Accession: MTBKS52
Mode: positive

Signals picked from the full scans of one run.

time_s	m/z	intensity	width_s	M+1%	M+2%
462	309.103	1.9e1	3	-	-
462	113.095	1.6e1	3	-	-
463	273.080	5.9e1	5	-	-
463	105.071	5.8e1	4	-	-
463	268.082	4.1e1	3	-	-
463	277.087	2.3e1	6	-	-
463	109.102	2.2e1	4	-	-
463	107.086	2.0e1	5	-	-
463	481.246	5.0e1	4	-	-
464	236.070	1.5e1	5	-	-
466	566.300	2.2e1	4	-	-
467	158.002	2.4e1	5	-	-
467	111.976	1.8e1	3	-	-
468	141.965	4.7e1	3	-	-
469	186.958	4.0e1	7	-	-
470	154.987	2.0e1	7	-	-
471	111.981	2.6e1	2	-	-
472	141.960	4.2e1	2	-	-
474	154.993	1.8e1	7	-	-
476	680.265	4.8e1	5	-	-
476	679.264	4.4e1	4	-	-
476	641.246	4.3e1	3	-	-
476	679.271	4.2e1	6	-	-
476	609.297	3.5e1	4	-	-
476	258.234	2.8e1	3	-	-
476	630.382	2.6e1	4	-	-
476	127.040	1.7e1	5	-	-
477	532.299	6.7e1	4	-	-
477	623.275	3.2e1	5	32	-
477	609.284	3.9e1	3	-	-
477	1222.556	3.7e1	3	81	-
477	514.282	3.3e1	4	-	-
478	513.287	8.2e1	5	37	-
478	1186.649	2.0e1	4	-	-
478	445.304	1.6e1	3	-	-
478	636.225	7.1e1	5	36	-
478	529.275	5.0e1	3	53	-
478	566.306	2.6e1	6	-	-
478	605.281	2.5e1	4	-	-
478	312.123	2.1e1	5	-	-
479	547.290	8.3e1	4	-	-
479	511.263	3.7e1	3	-	-
479	158.005	2.9e1	4	-	-
480	186.957	4.1e1	11	-	-
480	115.965	1.8e1	9	-	-
482	110.017	2.5e1	6	-	-
484	110.020	2.8e1	18	-	-
484	112.959	2.3e1	7	-	-
484	130.968	6.0e1	21	-	-
484	549.310	5.7e1	5	-	-
485	169.978	2.1e1	15	-	-
485	283.242	1.7e1	3	-	-
486	301.254	5.9e1	5	-	-
486	130.007	1.9e1	6	-	-
490	149.022	2.9e1	5	-	-
491	100.509	2.1e1	31	-	-
491	130.008	1.5e1	4	-	-
491	569.158	1.7e1	6	-	-
497	141.960	5.9e1	68	-	-
497	110.019	2.8e1	16	-	-
497	158.004	2.8e1	20	-	-
498	111.985	3.0e1	26	-	-
499	115.966	2.0e1	10	-	-
499	111.521	1.6e1	8	-	-
500	228.198	5.5e1	11	25	-
500	112.958	1.6e1	6	-	-
500	186.959	4.4e1	9	-	-
501	110.017	2.4e1	16	-	-
501	154.993	1.9e1	4	-	-
502	130.968	6.0e1	107	-	-
502	143.959	1.8e1	10	-	-
503	184.977	1.8e1	4	-	-
503	169.984	1.7e1	3	-	-
504	112.015	4.0e1	9	-	-
504	181.125	2.1e1	4	-	-
504	158.156	1.6e1	4	-	-
505	158.003	2.5e1	5	-	-
505	154.989	1.9e1	5	-	-
506	228.202	1.7e1	3	-	-
508	299.235	3.1e1	3	-	-
508	182.979	1.9e1	5	-	-
511	113.965	6.9e1	53	-	-
511	130.009	1.6e1	11	-	-
512	186.960	5.1e1	19	8	-
512	265.104	2.2e1	3	-	-
514	115.965	2.3e1	6	-	-
514	182.972	1.9e1	6	-	-
514	159.962	1.6e1	4	-	-
514	139.993	1.8e1	5	-	-
517	432.236	2.8e1	6	-	-
518	387.181	3.8e1	4	-	-
520	110.020	2.7e1	13	-	-
521	265.105	3.2e1	6	-	-
521	113.062	2.3e1	3	-	-
522	115.967	2.5e1	16	-	-
523	110.016	2.6e1	3	-	-
523	130.010	1.9e1	10	-	-
525	186.963	5.0e1	3	-	-
527	143.965	1.6e1	3	-	-
528	111.519	1.6e1	12	-	-
529	186.959	5.3e1	11	-	-
530	230.255	1.7e1	4	-	-
533	169.979	2.0e1	7	-	-
533	113.965	7.0e1	100	-	-
535	334.230	2.7e1	4	-	-
535	100.509	2.5e1	26	-	-
536	158.001	3.0e1	22	-	-
537	154.992	2.2e1	4	-	-
537	171.990	1.7e1	5	-	-
538	110.019	3.1e1	26	-	-
539	128.952	5.4e1	16	-	-
540	102.010	1.6e1	5	-	-
542	279.234	2.5e1	4	-	-
544	111.985	2.5e1	7	-	-
547	487.097	5.3e1	5	-	-
547	235.005	2.3e1	5	-	-
547	491.100	1.7e1	5	-	-
547	828.268	7.7e1	4	77	-
547	426.139	3.6e1	4	-	-
547	811.313	3.2e1	4	-	-
547	294.081	1.8e1	4	-	-
548	106.077	4.7e1	4	-	-
548	609.221	4.4e1	3	-	-
548	366.038	3.5e1	5	-	-
548	129.056	3.4e1	4	-	-
548	607.722	3.1e1	2	-	-
548	1212.418	2.7e1	3	-	-
548	415.636	2.0e1	4	-	-
548	488.264	6.4e1	5	-	-
548	608.218	6.1e1	2	-	-
548	440.089	3.7e1	3	-	-
548	321.038	3.4e1	4	-	-
548	119.049	3.0e1	5	-	-
548	127.038	2.9e1	3	-	-
548	222.053	2.2e1	5	-	-
549	419.230	6.2e1	5	-	-
554	112.517	1.5e1	4	-	-
555	102.016	1.6e1	6	-	-
555	115.968	1.9e1	5	-	-
555	111.521	1.7e1	16	-	-
557	418.222	3.1e1	4	-	-
557	112.019	4.5e1	3	-	-
557	100.509	2.3e1	16	-	-
558	184.988	1.6e1	3	-	-
558	139.988	2.4e1	13	-	-
559	186.959	4.3e1	11	-	-
560	111.519	1.7e1	17	-	-
561	158.007	2.2e1	5	-	-
562	110.019	3.0e1	51	-	-
563	158.002	2.8e1	5	-	-
564	275.200	1.6e1	7	-	-
565	288.296	3.9e1	4	-	-
566	115.966	3.0e1	8	-	-
568	182.986	1.7e1	5	-	-
569	139.990	2.4e1	12	-	-
570	111.524	1.7e1	5	-	-
571	184.988	1.9e1	8	-	-
571	186.959	4.2e1	15	-	-
573	112.516	1.6e1	3	-	-
574	128.954	5.1e1	38	-	-
575	432.239	1.6e1	4	-	-
576	139.987	2.2e1	6	-	-
578	182.976	2.0e1	7	-	-
580	115.966	2.6e1	14	-	-
580	139.991	2.6e1	5	-	-
582	111.523	1.9e1	11	-	-
582	184.985	2.1e1	3	-	-
583	275.205	2.4e1	8	-	-
583	143.960	1.9e1	9	-	-
586	946.879	1.6e1	7	-	-
587	1191.105	4.2e1	6	-	-
587	186.961	4.1e1	5	-	-
587	946.899	3.2e1	6	-	-
587	158.002	3.0e1	5	-	-
587	954.684	2.2e1	5	-	-
587	1179.389	8.1e1	3	-	-
587	953.306	6.7e1	4	-	-
587	943.709	6.1e1	6	-	-
587	1191.634	5.3e1	6	-	-
587	944.695	2.6e1	5	-	-
587	1183.632	2.5e1	5	-	-
587	1187.149	2.3e1	5	-	-
587	111.985	2.3e1	7	-	-
587	1184.621	2.2e1	4	-	-
588	953.503	4.7e1	5	-	-
588	953.092	4.6e1	6	-	-
588	100.509	3.5e1	75	-	-
588	953.703	3.4e1	6	-	-
588	947.520	2.3e1	5	-	-
588	964.068	1.5e1	6	-	-
588	1179.143	6.1e1	5	118	-
588	944.111	3.8e1	8	-	-
588	947.695	2.2e1	5	-	-
588	952.888	2.0e1	6	-	-
589	1179.878	6.0e1	6	-	-
589	1178.870	2.8e1	4	-	-
589	953.904	2.6e1	5	-	-
589	943.281	1.6e1	6	-	-
589	128.953	4.5e1	16	-	-
589	947.903	2.0e1	4	-	-
591	115.969	1.9e1	5	-	-
591	158.005	3.4e1	5	-	-
591	1179.124	2.2e1	6	-	-
592	139.989	3.2e1	19	-	-
593	241.888	1.5e1	8	-	-
596	111.985	2.1e1	8	-	-
597	130.009	1.6e1	6	-	-
597	112.016	6.6e1	51	-	-
597	115.967	2.5e1	9	-	-
599	387.194	4.4e1	5	-	-
599	111.981	2.1e1	10	-	-
601	241.883	1.9e1	3	-	-
601	112.018	6.4e1	4	-	-
601	143.963	1.9e1	20	-	-
603	141.963	5.9e1	22	-	-
605	119.088	2.0e1	4	-	-
606	461.271	5.6e1	4	-	-
606	115.964	2.1e1	11	-	-
607	139.984	2.4e1	3	-	-
609	241.887	2.4e1	11	-	-
609	143.957	2.5e1	4	-	-
610	141.960	4.6e1	17	-	-
611	135.119	3.7e1	3	-	-
611	337.235	7.4e1	2	-	-
611	135.117	4.7e1	3	-	-
611	191.182	3.6e1	3	-	-
611	143.964	1.9e1	3	-	-
612	253.215	1.9e1	4	-	-
612	1032.507	3.1e1	4	-	-
613	130.971	3.3e1	5	-	-
614	186.959	3.8e1	11	-	-
615	1032.525	4.5e1	4	57	-
616	158.962	8.2e1	6	-	-
616	130.966	3.0e1	3	-	-
616	337.237	7.0e1	2	-	-
617	297.243	2.8e1	2	-	-
617	360.313	8.0e1	5	-	-
617	390.319	4.6e1	3	-	-
617	111.519	2.3e1	3	-	-
617	253.215	2.1e1	3	-	-
619	415.214	8.4e1	4	31	-
619	733.284	6.1e1	4	-	-
620	571.241	7.4e1	5	29	44
620	715.322	7.2e1	5	-	-
620	568.227	4.2e1	5	-	-
620	728.293	3.3e1	5	-	-
620	1068.967	2.5e1	4	104	-
620	263.233	2.4e1	3	-	-
620	269.176	2.2e1	4	-	-
620	1335.720	7.7e1	3	60	-
620	569.240	6.7e1	4	-	-
620	821.414	6.1e1	4	-	-
620	703.340	4.5e1	4	-	-
620	575.265	3.7e1	5	-	-
620	707.819	3.4e1	5	-	-
620	1337.757	2.4e1	3	-	-
620	286.117	2.2e1	4	-	-
621	1353.727	8.6e1	5	98	-
621	336.266	7.7e1	3	-	-
621	703.828	4.5e1	4	-	-
621	730.777	3.4e1	5	-	-
621	673.304	2.9e1	5	48	-
621	1070.475	2.5e1	3	-	-
622	128.954	4.5e1	14	-	-
623	158.004	2.3e1	3	-	-
623	404.336	5.9e1	6	29	-
623	115.965	1.9e1	5	-	-
623	376.306	1.8e1	3	-	-
624	141.964	4.8e1	8	-	-
624	186.960	3.1e1	5	-	-
625	390.321	6.3e1	5	-	-
625	381.255	4.7e1	4	-	-
625	130.969	3.8e1	7	-	-
625	111.984	2.1e1	6	-	-
626	128.954	3.8e1	10	-	-
626	110.020	3.0e1	6	-	-
626	143.960	2.1e1	5	-	-
627	1032.525	3.8e1	4	-	-
627	478.288	6.3e1	4	-	-
627	336.270	2.9e1	6	-	-
628	115.968	2.0e1	9	-	-
628	516.310	2.5e1	4	-	-
628	1210.136	1.7e1	6	-	-
628	112.964	1.7e1	5	-	-
629	186.954	2.6e1	5	-	-
629	617.236	4.2e1	4	-	-
629	540.296	3.7e1	3	-	-
630	452.243	7.3e1	4	-	-
630	412.210	5.7e1	4	-	-
630	240.102	4.2e1	3	-	-
630	546.265	2.6e1	4	-	-
630	181.123	3.7e1	5	-	-
630	545.276	3.4e1	3	-	-
630	286.620	3.3e1	3	-	-
630	453.236	2.0e1	3	-	-
630	113.014	1.5e1	4	-	-
631	186.962	3.4e1	5	-	-
632	113.967	5.3e1	5	-	-
633	158.000	2.9e1	3	-	-
633	158.963	8.3e1	23	-	-
633	460.272	3.5e1	6	-	-
634	110.018	3.0e1	19	-	-
634	480.312	2.5e1	3	-	-
635	286.121	3.6e1	4	-	-
636	1371.750	8.2e1	3	-	-
636	715.326	7.7e1	2	-	-
636	1381.695	7.7e1	3	95	-
636	368.148	7.3e1	5	-	-
636	733.287	6.4e1	4	-	-
636	702.331	5.5e1	5	64	-
636	1408.657	4.6e1	4	-	-
636	569.235	4.6e1	6	31	-
636	1355.731	3.9e1	3	-	-
636	366.652	2.7e1	3	-	-
636	1069.456	2.6e1	3	-	-
636	358.155	2.6e1	4	-	-
636	471.264	2.2e1	3	-	-
636	229.147	2.1e1	4	-	-
636	415.211	2.1e1	7	-	-
636	1068.486	1.8e1	4	-	-
636	1406.647	7.1e1	4	-	-
636	368.142	6.4e1	6	24	-
636	366.146	6.2e1	5	-	-
636	1380.697	5.4e1	3	-	-
636	1372.772	5.3e1	3	-	-
636	569.245	5.0e1	4	29	-
636	1407.616	4.9e1	4	-	-
636	730.782	2.7e1	5	-	-
636	1069.973	2.2e1	4	-	-
636	244.218	1.8e1	4	-	-
637	709.419	7.1e1	5	-	-
637	1271.666	5.0e1	4	-	-
637	461.278	2.2e1	3	-	-
637	293.214	3.4e1	4	-	-
637	365.650	2.1e1	5	-	-
637	1324.567	1.6e1	4	-	-
638	577.274	7.3e1	5	-	-
638	158.005	2.2e1	4	-	-
641	100.507	2.3e1	4	-	-
641	469.145	2.5e1	5	-	-
643	128.953	3.4e1	10	-	-
643	275.204	4.8e1	4	-	-
644	546.276	1.5e1	4	-	-
644	141.962	5.7e1	8	-	-
644	452.243	5.6e1	4	-	-
644	130.967	3.6e1	13	-	-
644	544.775	1.9e1	4	74	-
645	493.278	2.6e1	4	-	-
645	240.100	1.6e1	4	-	-
645	111.520	2.2e1	8	-	-
647	494.314	1.9e1	6	-	-
649	184.988	2.2e1	3	-	-
649	115.963	2.1e1	10	-	-
650	111.521	2.3e1	10	-	-
651	110.019	3.7e1	17	-	-
652	115.967	2.1e1	19	-	-
653	128.954	3.9e1	12	-	-
653	158.005	2.5e1	16	-	-
654	158.964	8.4e1	48	-	-
655	113.965	5.2e1	29	-	-
655	1046.528	2.2e1	8	-	-
655	130.006	1.6e1	7	-	-
656	186.961	3.8e1	19	-	-
656	100.509	3.3e1	18	-	-
657	112.516	1.7e1	16	-	-
658	141.959	5.2e1	14	-	-
659	233.156	2.3e1	6	-	-
659	351.144	6.7e1	4	-	-
659	643.356	1.9e1	4	-	-
660	330.131	3.1e1	3	-	-
660	259.205	3.0e1	6	-	-
660	335.125	2.4e1	4	-	-
660	1016.538	4.1e1	6	-	-
660	595.275	3.7e1	3	-	-
660	130.968	2.7e1	17	-	-
661	141.963	5.3e1	4	-	-
661	333.134	4.4e1	4	-	-
661	135.119	1.6e1	4	-	-
662	186.957	2.8e1	4	-	-
662	184.983	2.7e1	8	-	-
662	111.519	2.5e1	7	-	-
663	494.323	2.2e1	5	-	-
663	139.991	3.3e1	3	-	-
663	115.967	2.3e1	12	-	-
665	263.245	3.4e1	4	-	-
666	355.283	5.3e1	6	-	-
666	263.239	3.5e1	6	-	-
666	696.417	4.6e1	3	-	-
666	499.327	4.6e1	5	-	-
666	703.367	1.8e1	3	44	-
667	184.989	2.6e1	6	-	-
667	469.115	2.8e1	2	-	-
668	229.049	2.9e1	5	-	-
668	267.164	2.2e1	5	-	-
668	259.207	4.4e1	6	-	-
668	1031.483	4.3e1	4	-	-
668	533.223	3.3e1	2	-	-
668	1064.407	2.1e1	6	-	-
669	561.178	7.3e1	4	-	-
669	1063.409	5.5e1	4	52	-
